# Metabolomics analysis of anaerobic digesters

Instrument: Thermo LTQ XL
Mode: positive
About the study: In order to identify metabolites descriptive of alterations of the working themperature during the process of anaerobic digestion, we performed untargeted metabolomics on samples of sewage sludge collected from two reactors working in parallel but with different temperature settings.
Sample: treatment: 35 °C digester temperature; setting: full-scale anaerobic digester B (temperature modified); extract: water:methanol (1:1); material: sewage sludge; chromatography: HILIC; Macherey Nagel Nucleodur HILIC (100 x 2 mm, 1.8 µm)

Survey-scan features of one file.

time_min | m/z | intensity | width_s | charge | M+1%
16.70 | 196.952 | 1.3e5 | 67 | - | -
16.70 | 279.158 | 2.3e4 | 11 | - | -
16.70 | 316.001 | 2.1e4 | 24 | - | -
16.70 | 256.952 | 1.3e4 | 12 | - | -
16.70 | 89.070 | 1.2e4 | 8 | - | -
16.70 | 262.042 | 9.4e3 | 11 | - | -
16.71 | 81.987 | 3.8e4 | 50 | - | -
16.71 | 130.058 | 8.3e3 | 12 | - | -
16.73 | 183.061 | 1.3e4 | 20 | - | -
16.73 | 655.814 | 1.1e4 | 20 | - | -
16.73 | 665.019 | 1.1e4 | 12 | - | -
16.73 | 81.520 | 9.0e3 | 14 | - | -
16.74 | 158.012 | 9.9e4 | 7 | - | -
16.74 | 114.091 | 2.5e4 | 51 | - | -
16.74 | 294.895 | 1.6e4 | 12 | - | -
16.74 | 109.076 | 8.9e3 | 20 | - | -
16.75 | 268.103 | 1.7e4 | 17 | - | -
16.75 | 377.007 | 1.7e4 | 15 | - | -
16.75 | 164.093 | 1.0e4 | 6 | - | -
16.77 | 98.975 | 1.5e4 | 20 | - | -
16.78 | 326.067 | 1.5e4 | 36 | - | -
16.78 | 158.153 | 1.4e4 | 11 | - | -
16.78 | 104.992 | 1.2e4 | 10 | - | -
16.78 | 256.949 | 1.0e4 | 37 | - | -
16.78 | 278.921 | 8.7e3 | 13 | - | -
16.80 | 164.106 | 9.8e4 | 11 | - | -
16.81 | 268.097 | 3.3e4 | 6 | - | -
16.81 | 99.091 | 2.3e4 | 37 | - | -
16.81 | 309.098 | 1.3e4 | 31 | - | -
16.83 | 158.996 | 1.7e5 | 7 | - | -
16.83 | 370.295 | 8.4e3 | 6 | - | -
16.86 | 325.073 | 2.2e4 | 8 | - | -
16.86 | 164.140 | 1.8e4 | 15 | - | -
16.86 | 193.145 | 8.6e3 | 10 | - | -
16.86 | 89.079 | 8.5e3 | 8 | - | -
16.87 | 268.098 | 2.6e4 | 6 | - | -
16.87 | 204.994 | 2.5e4 | 47 | - | -
16.89 | 164.079 | 2.2e4 | 13 | - | -
16.89 | 81.987 | 2.1e4 | 24 | - | -
16.89 | 164.124 | 1.1e4 | 19 | - | -
16.89 | 155.154 | 1.0e4 | 24 | - | -
16.89 | 104.107 | 9.1e3 | 21 | - | -
16.90 | 80.993 | 1.4e4 | 7 | - | -
16.92 | 200.028 | 1.8e4 | 41 | - | -
16.93 | 164.079 | 2.2e4 | 4 | - | -
16.93 | 255.955 | 1.5e4 | 20 | - | -
16.93 | 217.104 | 8.4e3 | 5 | - | -
16.95 | 130.491 | 1.7e4 | 12 | - | -
16.95 | 232.018 | 1.0e4 | 8 | - | -
16.95 | 89.071 | 8.6e3 | 19 | - | -
16.96 | 144.982 | 5.4e4 | 135 | - | -
16.98 | 146.099 | 1.6e4 | 40 | - | -
16.98 | 267.172 | 1.2e4 | 29 | - | -
16.99 | 288.117 | 1.6e4 | 37 | - | -
16.99 | 305.087 | 1.2e4 | 12 | - | -
16.99 | 175.001 | 9.4e3 | 21 | - | -
16.99 | 139.987 | 8.8e3 | 17 | - | -
16.99 | 458.347 | 8.6e3 | 6 | - | -
16.99 | 191.022 | 8.5e3 | 10 | - | -
17.01 | 286.121 | 1.8e4 | 22 | - | -
17.01 | 414.322 | 8.8e3 | 7 | - | -
17.02 | 158.012 | 1.0e5 | 47 | - | -
17.02 | 98.975 | 2.7e4 | 8 | - | -
17.02 | 158.154 | 1.4e4 | 4 | - | -
17.02 | 96.921 | 1.0e4 | 20 | - | -
17.02 | 139.990 | 1.0e4 | 35 | - | -
17.04 | 163.968 | 2.6e4 | 62 | - | -
17.04 | 176.139 | 1.1e4 | 12 | - | -
17.04 | 164.127 | 9.1e3 | 11 | - | -
17.05 | 59.061 | 2.9e4 | 7 | - | -
17.05 | 246.206 | 2.2e4 | 12 | - | -
17.05 | 253.939 | 1.2e4 | 23 | - | -
17.05 | 208.990 | 9.5e3 | 12 | - | -
17.07 | 163.132 | 1.0e4 | 38 | - | -
17.08 | 305.156 | 1.0e4 | 11 | - | -
17.10 | 101.071 | 2.4e4 | 16 | - | -
17.10 | 105.042 | 1.0e4 | 13 | - | -
17.10 | 149.117 | 8.6e3 | 19 | - | -
17.13 | 158.984 | 1.6e4 | 12 | - | -
17.13 | 310.092 | 1.1e4 | 10 | - | -
17.14 | 325.072 | 2.3e4 | 15 | - | -
17.14 | 236.945 | 1.1e4 | 10 | - | -
17.16 | 256.952 | 9.8e3 | 12 | - | -
17.16 | 358.368 | 9.6e3 | 8 | - | -
17.16 | 223.005 | 8.3e3 | 6 | - | -
17.17 | 164.117 | 2.6e4 | 8 | - | -
17.19 | 463.302 | 1.1e4 | 18 | - | -
17.20 | 99.091 | 2.1e4 | 27 | - | -
17.20 | 309.098 | 9.7e3 | 10 | - | -
17.22 | 237.944 | 4.7e4 | 175 | - | -
17.22 | 206.991 | 1.7e4 | 8 | - | -
17.22 | 158.985 | 1.3e4 | 28 | - | -
17.22 | 165.050 | 1.0e4 | 12 | - | -
17.23 | 81.988 | 3.5e4 | 16 | - | -
17.23 | 146.093 | 2.2e4 | 10 | - | -
17.23 | 200.018 | 1.8e4 | 22 | - | -
17.23 | 391.284 | 1.6e4 | 77 | - | -
17.23 | 164.140 | 1.5e4 | 13 | - | -
17.23 | 305.087 | 1.3e4 | 11 | - | -
17.23 | 112.895 | 1.3e4 | 11 | - | -
17.23 | 167.963 | 1.3e4 | 87 | - | -
17.25 | 124.087 | 1.8e4 | 13 | - | -
17.25 | 124.095 | 1.4e4 | 7 | - | -
17.27 | 100.112 | 8.9e3 | 24 | - | -
17.29 | 60.057 | 9.5e3 | 45 | - | -
17.30 | 77.071 | 1.7e4 | 13 | - | -
17.30 | 98.975 | 1.3e4 | 17 | - | -
17.30 | 192.052 | 1.2e4 | 19 | - | -
17.32 | 140.001 | 3.1e5 | 10 | - | -
17.32 | 325.072 | 2.3e4 | 14 | - | -
17.32 | 146.094 | 2.2e4 | 12 | - | -
17.32 | 338.967 | 1.6e4 | 28 | - | -
17.32 | 183.061 | 1.3e4 | 21 | - | -
17.32 | 149.117 | 1.1e4 | 8 | - | -
17.33 | 326.067 | 2.0e4 | 18 | - | -
17.33 | 306.264 | 1.1e4 | 25 | - | -
17.33 | 278.921 | 1.0e4 | 14 | - | -
17.36 | 101.071 | 2.3e4 | 10 | - | -
17.36 | 268.098 | 2.2e4 | 12 | - | -
17.36 | 99.091 | 1.9e4 | 9 | - | -
17.36 | 87.091 | 1.3e4 | 18 | - | -
17.36 | 289.113 | 1.3e4 | 22 | - | -
17.36 | 104.107 | 1.2e4 | 37 | - | -
17.36 | 243.287 | 8.9e3 | 19 | - | -
17.38 | 192.141 | 7.6e4 | 26 | - | -
17.38 | 656.015 | 1.1e4 | 8 | - | -
17.39 | 114.091 | 2.4e4 | 54 | - | -
17.39 | 105.042 | 1.4e4 | 62 | - | -
17.39 | 479.276 | 1.2e4 | 13 | - | -
17.42 | 207.159 | 1.4e4 | 4 | - | -
17.42 | 176.139 | 1.2e4 | 20 | - | -
17.42 | 96.921 | 9.4e3 | 41 | - | -
17.42 | 60.057 | 8.7e3 | 10 | - | -
17.44 | 164.092 | 1.1e4 | 9 | - | -
17.44 | 155.154 | 8.3e3 | 12 | - | -
17.44 | 202.027 | 8.3e3 | 32 | - | -
17.45 | 98.975 | 1.7e4 | 15 | - | -
17.47 | 200.027 | 1.9e4 | 32 | - | -
17.47 | 309.098 | 1.3e4 | 46 | - | -
17.47 | 141.113 | 1.3e4 | 16 | - | -
17.47 | 118.086 | 1.3e4 | 16 | - | -
17.47 | 208.990 | 9.1e3 | 23 | - | -
17.47 | 222.152 | 8.9e3 | 6 | - | -
17.48 | 88.075 | 2.1e5 | 45 | - | -
17.48 | 325.073 | 2.3e4 | 9 | - | -
17.48 | 305.087 | 1.3e4 | 38 | - | -
17.48 | 90.526 | 1.1e4 | 11 | - | -
17.48 | 139.991 | 1.1e4 | 13 | - | -
17.48 | 294.929 | 1.1e4 | 7 | - | -
17.48 | 87.091 | 1.0e4 | 29 | - | -
17.48 | 172.152 | 9.5e3 | 15 | - | -
17.50 | 286.120 | 2.3e4 | 15 | - | -
17.50 | 157.974 | 1.2e4 | 12 | - | -
17.51 | 140.002 | 3.7e5 | 10 | 1 | 3
17.51 | 166.113 | 2.1e4 | 37 | - | -
17.51 | 164.079 | 2.1e4 | 12 | - | -
17.51 | 112.895 | 1.3e4 | 44 | - | -
17.51 | 164.124 | 1.0e4 | 23 | - | -
17.53 | 64.015 | 3.3e5 | 4 | - | -
17.53 | 286.107 | 2.1e4 | 51 | - | -
17.54 | 288.117 | 1.6e4 | 14 | - | -
17.54 | 158.153 | 1.1e4 | 33 | - | -
17.54 | 370.295 | 9.5e3 | 26 | - | -
17.56 | 164.103 | 4.0e4 | 6 | - | -
17.56 | 164.128 | 8.3e3 | 8 | - | -
17.57 | 158.996 | 1.2e5 | 8 | - | -
17.57 | 124.087 | 2.1e4 | 19 | - | -
17.59 | 268.096 | 2.2e4 | 4 | - | -
17.59 | 261.130 | 1.1e4 | 11 | - | -
17.59 | 164.125 | 1.0e4 | 11 | - | -
17.59 | 302.305 | 8.5e3 | 13 | - | -
17.60 | 286.104 | 1.4e4 | 14 | - | -
17.62 | 200.018 | 1.5e4 | 18 | - | -
17.63 | 158.985 | 1.5e4 | 22 | - | -
17.65 | 326.067 | 1.9e4 | 26 | - | -
17.65 | 146.094 | 1.7e4 | 9 | - | -
17.66 | 294.895 | 8.8e3 | 10 | - | -
17.66 | 236.945 | 8.5e3 | 34 | - | -
17.66 | 164.087 | 8.5e3 | 12 | - | -
17.68 | 164.140 | 2.0e4 | 17 | - | -
17.69 | 164.079 | 2.1e4 | 20 | - | -
17.69 | 164.124 | 1.6e4 | 7 | - | -
17.69 | 149.117 | 8.3e3 | 21 | - | -
17.71 | 158.996 | 1.2e5 | 58 | 1 | 5
17.71 | 463.302 | 8.6e3 | 16 | - | -
17.74 | 158.012 | 7.5e4 | 46 | - | -
17.75 | 164.117 | 3.6e4 | 6 | - | -
17.75 | 130.492 | 8.8e3 | 9 | - | -
17.75 | 60.057 | 8.7e3 | 20 | - | -
17.77 | 140.001 | 2.9e5 | 13 | 1 | 3
17.77 | 200.019 | 1.4e4 | 11 | - | -
17.77 | 176.139 | 1.2e4 | 13 | - | -
17.78 | 200.029 | 1.1e4 | 8 | - | -
17.78 | 435.250 | 8.6e3 | 7 | - | -
17.80 | 164.106 | 1.1e5 | 5 | - | -
17.80 | 151.096 | 1.7e4 | 21 | - | -
17.80 | 479.276 | 9.1e3 | 5 | - | -
17.80 | 253.939 | 8.4e3 | 16 | - | -
17.81 | 286.107 | 1.9e4 | 10 | - | -
17.81 | 232.018 | 9.6e3 | 12 | - | -
17.83 | 268.103 | 2.3e4 | 23 | - | -
17.83 | 220.021 | 1.4e4 | 13 | - | -
17.83 | 141.113 | 1.2e4 | 16 | - | -
17.86 | 325.072 | 2.8e4 | 26 | - | -
17.86 | 105.042 | 1.2e4 | 21 | - | -
17.87 | 164.127 | 1.1e4 | 13 | - | -
17.87 | 164.089 | 1.1e4 | 18 | - | -
17.87 | 81.044 | 8.4e3 | 10 | - | -
17.87 | 219.036 | 8.3e3 | 18 | - | -
17.90 | 183.047 | 3.1e4 | 25 | - | -
17.90 | 168.122 | 1.3e4 | 24 | - | -
17.90 | 104.107 | 1.2e4 | 4 | - | -
17.90 | 163.132 | 1.1e4 | 13 | - | -
17.92 | 192.141 | 8.1e4 | 39 | - | -
17.92 | 98.975 | 1.6e4 | 9 | - | -
17.95 | 288.117 | 1.6e4 | 21 | - | -
17.95 | 243.287 | 1.2e4 | 30 | - | -
17.95 | 165.050 | 1.1e4 | 47 | - | -
17.95 | 222.152 | 8.7e3 | 27 | - | -
17.96 | 99.091 | 1.6e4 | 21 | - | -
17.96 | 165.116 | 8.7e3 | 4 | - | -
17.97 | 74.096 | 3.7e5 | 4 | - | -
17.97 | 146.094 | 1.7e4 | 11 | - | -
17.99 | 289.112 | 1.5e4 | 24 | - | -
17.99 | 267.172 | 1.2e4 | 13 | - | -
17.99 | 198.950 | 8.4e3 | 21 | - | -
17.99 | 286.128 | 8.3e3 | 8 | - | -
18.00 | 164.124 | 1.1e4 | 13 | - | -
18.02 | 268.097 | 2.6e4 | 22 | - | -
18.02 | 166.116 | 1.1e4 | 55 | - | -
18.03 | 140.001 | 2.9e5 | 9 | - | -
18.03 | 325.073 | 2.8e4 | 18 | - | -
18.03 | 241.528 | 1.4e4 | 20 | - | -
18.03 | 167.964 | 9.2e3 | 26 | - | -
18.05 | 166.106 | 2.6e5 | 64 | - | -
18.05 | 222.005 | 1.4e4 | 30 | - | -
18.05 | 398.002 | 1.0e4 | 7 | - | -
18.05 | 294.895 | 1.0e4 | 18 | - | -
18.05 | 177.007 | 9.1e3 | 6 | - | -
18.06 | 463.302 | 1.1e4 | 20 | - | -
18.06 | 100.112 | 9.3e3 | 9 | - | -
18.08 | 176.139 | 9.3e3 | 9 | - | -
18.09 | 146.094 | 1.9e4 | 10 | - | -
18.09 | 310.092 | 1.2e4 | 16 | - | -
18.09 | 286.125 | 1.1e4 | 7 | - | -
18.11 | 164.105 | 6.6e4 | 17 | - | -
18.11 | 164.124 | 1.5e4 | 35 | - | -
18.11 | 220.021 | 9.4e3 | 15 | - | -
18.12 | 114.091 | 1.7e4 | 4 | - | -
18.12 | 288.119 | 1.1e4 | 4 | - | -
18.12 | 309.098 | 1.1e4 | 21 | - | -
18.12 | 286.128 | 1.0e4 | 10 | - | -
18.12 | 149.117 | 9.7e3 | 14 | - | -
18.12 | 458.347 | 8.6e3 | 10 | - | -
18.12 | 157.974 | 8.4e3 | 20 | - | -
18.12 | 83.060 | 8.4e3 | 17 | - | -
18.14 | 140.001 | 2.9e5 | 12 | 1 | 3
18.14 | 101.071 | 2.3e4 | 23 | - | -
18.14 | 286.130 | 9.6e3 | 7 | - | -
18.15 | 164.100 | 2.6e4 | 30 | - | -
18.15 | 164.118 | 2.1e4 | 8 | - | -
18.15 | 158.986 | 1.5e4 | 7 | - | -
18.15 | 77.071 | 1.2e4 | 21 | - | -
18.15 | 193.142 | 9.1e3 | 9 | - | -
18.17 | 124.086 | 2.6e4 | 84 | - | -
18.17 | 326.067 | 2.1e4 | 24 | - | -
18.17 | 370.295 | 1.1e4 | 13 | - | -
18.17 | 158.153 | 9.1e3 | 26 | - | -
18.17 | 194.718 | 8.3e3 | 141 | - | -
18.18 | 286.107 | 2.5e4 | 25 | - | -
18.18 | 112.895 | 1.3e4 | 18 | - | -
18.18 | 100.112 | 1.3e4 | 10 | - | -
18.18 | 151.096 | 1.2e4 | 6 | - | -
18.18 | 155.154 | 9.4e3 | 32 | - | -
18.20 | 278.955 | 8.4e3 | 14 | - | -
18.23 | 286.120 | 2.4e4 | 41 | - | -
18.23 | 202.027 | 9.0e3 | 23 | - | -
18.24 | 64.015 | 3.6e5 | 11 | - | -
18.24 | 164.125 | 1.3e4 | 18 | - | -
18.26 | 200.028 | 1.0e4 | 18 | - | -
18.26 | 168.122 | 9.3e3 | 19 | - | -
18.27 | 218.996 | 1.6e4 | 4 | - | -
18.29 | 253.939 | 8.6e3 | 21 | - | -
18.30 | 164.140 | 1.8e4 | 12 | - | -
18.30 | 391.284 | 1.3e4 | 34 | - | -
18.32 | 326.067 | 2.5e4 | 11 | - | -
18.32 | 240.999 | 1.5e4 | 8 | - | -
18.32 | 195.122 | 1.1e4 | 7 | - | -
18.33 | 164.080 | 2.4e4 | 31 | - | -
18.33 | 268.102 | 2.2e4 | 30 | - | -
18.33 | 118.086 | 1.3e4 | 7 | - | -
18.35 | 114.091 | 2.3e4 | 54 | - | -
18.35 | 206.991 | 9.1e3 | 15 | - | -
18.36 | 98.975 | 1.5e4 | 24 | - | -
18.38 | 164.107 | 1.5e5 | 13 | - | -
18.38 | 164.103 | 4.0e4 | 25 | - | -
18.38 | 286.107 | 3.0e4 | 20 | - | -
18.38 | 286.121 | 2.9e4 | 44 | - | -
18.38 | 200.019 | 1.5e4 | 9 | - | -
18.38 | 267.172 | 9.3e3 | 15 | - | -
18.39 | 164.171 | 2.3e4 | 37 | - | -
18.39 | 146.093 | 2.0e4 | 8 | - | -
18.39 | 130.157 | 1.2e4 | 16 | - | -
18.39 | 139.991 | 1.1e4 | 6 | - | -
18.39 | 507.327 | 9.7e3 | 7 | - | -
18.39 | 130.492 | 9.0e3 | 11 | - | -
18.41 | 81.988 | 2.1e4 | 16 | - | -
18.41 | 120.966 | 1.9e4 | 5 | - | -
18.41 | 105.042 | 1.1e4 | 23 | - | -
18.41 | 302.305 | 9.2e3 | 11 | - | -
18.42 | 164.140 | 2.4e4 | 14 | - | -
18.42 | 146.094 | 1.7e4 | 8 | - | -
18.42 | 218.996 | 1.1e4 | 8 | - | -
18.42 | 164.127 | 1.1e4 | 13 | - | -
18.44 | 199.180 | 1.7e4 | 16 | - | -
18.44 | 306.264 | 1.4e4 | 33 | - | -
18.44 | 288.119 | 1.2e4 | 7 | - | -
18.44 | 158.984 | 1.0e4 | 22 | - | -
18.47 | 101.071 | 3.0e4 | 17 | - | -
18.47 | 164.128 | 8.5e3 | 8 | - | -
18.48 | 124.087 | 1.3e4 | 5 | - | -
18.48 | 255.955 | 1.0e4 | 20 | - | -
18.48 | 261.131 | 8.8e3 | 13 | - | -
18.51 | 158.153 | 9.3e3 | 6 | - | -
18.51 | 183.061 | 8.3e3 | 5 | - | -
18.53 | 118.086 | 1.7e4 | 19 | - | -
18.53 | 200.019 | 1.1e4 | 17 | - | -
18.53 | 253.939 | 9.2e3 | 11 | - | -
18.53 | 164.136 | 8.9e3 | 5 | - | -
18.56 | 83.060 | 9.0e3 | 25 | - | -
18.57 | 74.096 | 3.3e5 | 9 | 1 | 2
18.57 | 178.125 | 3.6e4 | 47 | - | -
18.57 | 204.016 | 1.7e4 | 48 | - | -
18.57 | 241.528 | 1.2e4 | 17 | - | -
18.59 | 184.045 | 2.0e4 | 13 | - | -
18.60 | 158.012 | 6.2e4 | 85 | - | -
18.60 | 155.154 | 1.1e4 | 8 | - | -
18.60 | 105.042 | 1.1e4 | 11 | - | -
18.60 | 104.107 | 9.4e3 | 34 | - | -
18.62 | 96.921 | 1.1e4 | 8 | - | -
18.62 | 370.295 | 9.0e3 | 15 | - | -
18.63 | 64.015 | 3.4e5 | 10 | - | -
18.63 | 166.106 | 2.8e5 | 20 | - | -
18.63 | 288.118 | 1.9e4 | 4 | - | -
18.63 | 164.131 | 8.7e3 | 11 | - | -
18.65 | 289.113 | 1.3e4 | 77 | - | -
18.65 | 243.287 | 1.0e4 | 26 | - | -
18.65 | 382.028 | 9.0e3 | 9 | - | -
18.66 | 240.999 | 1.5e4 | 13 | - | -
18.66 | 77.071 | 1.4e4 | 11 | - | -
18.66 | 206.992 | 8.9e3 | 9 | - | -
18.68 | 286.107 | 2.6e4 | 11 | - | -
18.68 | 204.141 | 1.9e4 | 29 | - | -
18.68 | 609.175 | 1.3e4 | 7 | - | -
18.68 | 200.027 | 1.1e4 | 20 | - | -
18.69 | 74.096 | 3.2e5 | 4 | - | -
18.69 | 114.091 | 1.9e4 | 10 | - | -
18.69 | 100.112 | 8.9e3 | 9 | - | -
18.71 | 286.099 | 1.3e4 | 23 | - | -
18.71 | 479.276 | 8.4e3 | 5 | - | -
18.72 | 139.988 | 9.1e3 | 12 | - | -
18.74 | 158.996 | 9.6e4 | 35 | - | -
18.74 | 286.108 | 2.0e4 | 5 | - | -
18.74 | 164.122 | 1.4e4 | 11 | - | -
18.74 | 164.089 | 8.8e3 | 8 | - | -
18.75 | 98.975 | 1.3e4 | 14 | - | -
18.75 | 105.042 | 1.2e4 | 12 | - | -
18.77 | 77.071 | 1.2e4 | 25 | - | -
18.79 | 77.004 | 8.6e3 | 31 | - | -
18.82 | 81.988 | 2.1e4 | 13 | - | -
18.82 | 164.098 | 1.9e4 | 9 | - | -
18.82 | 99.091 | 1.5e4 | 13 | - | -
18.82 | 354.941 | 9.9e3 | 22 | - | -
18.84 | 325.073 | 2.8e4 | 26 | - | -
18.84 | 326.067 | 2.3e4 | 22 | - | -
18.84 | 158.153 | 9.8e3 | 19 | - | -
18.84 | 435.250 | 9.0e3 | 9 | - | -
18.85 | 146.094 | 2.4e4 | 24 | - | -
18.87 | 140.001 | 2.8e5 | 25 | 1 | 3
18.87 | 268.098 | 3.1e4 | 6 | - | -
18.87 | 101.071 | 2.6e4 | 14 | - | -
18.87 | 150.094 | 2.5e4 | 25 | - | -
18.87 | 104.992 | 1.5e4 | 10 | - | -
18.87 | 158.985 | 1.2e4 | 21 | - | -
18.87 | 66.150 | 1.1e4 | 79 | - | -
18.87 | 316.960 | 8.6e3 | 21 | - | -
18.88 | 166.106 | 2.9e5 | 29 | - | -
18.88 | 288.117 | 2.2e4 | 9 | - | -
18.88 | 99.091 | 1.5e4 | 33 | - | -
18.90 | 74.096 | 3.3e5 | 19 | 1 | 2
18.90 | 286.120 | 3.2e4 | 36 | - | -
18.90 | 222.005 | 1.6e4 | 26 | - | -
18.90 | 267.171 | 1.0e4 | 4 | - | -
18.90 | 479.276 | 9.1e3 | 12 | - | -
18.91 | 158.985 | 1.4e4 | 6 | - | -
18.94 | 114.091 | 1.8e4 | 6 | - | -
18.94 | 163.132 | 1.1e4 | 29 | - | -
18.96 | 164.140 | 1.8e4 | 12 | - | -
18.97 | 286.107 | 3.5e4 | 13 | - | -
18.97 | 288.118 | 2.1e4 | 5 | - | -
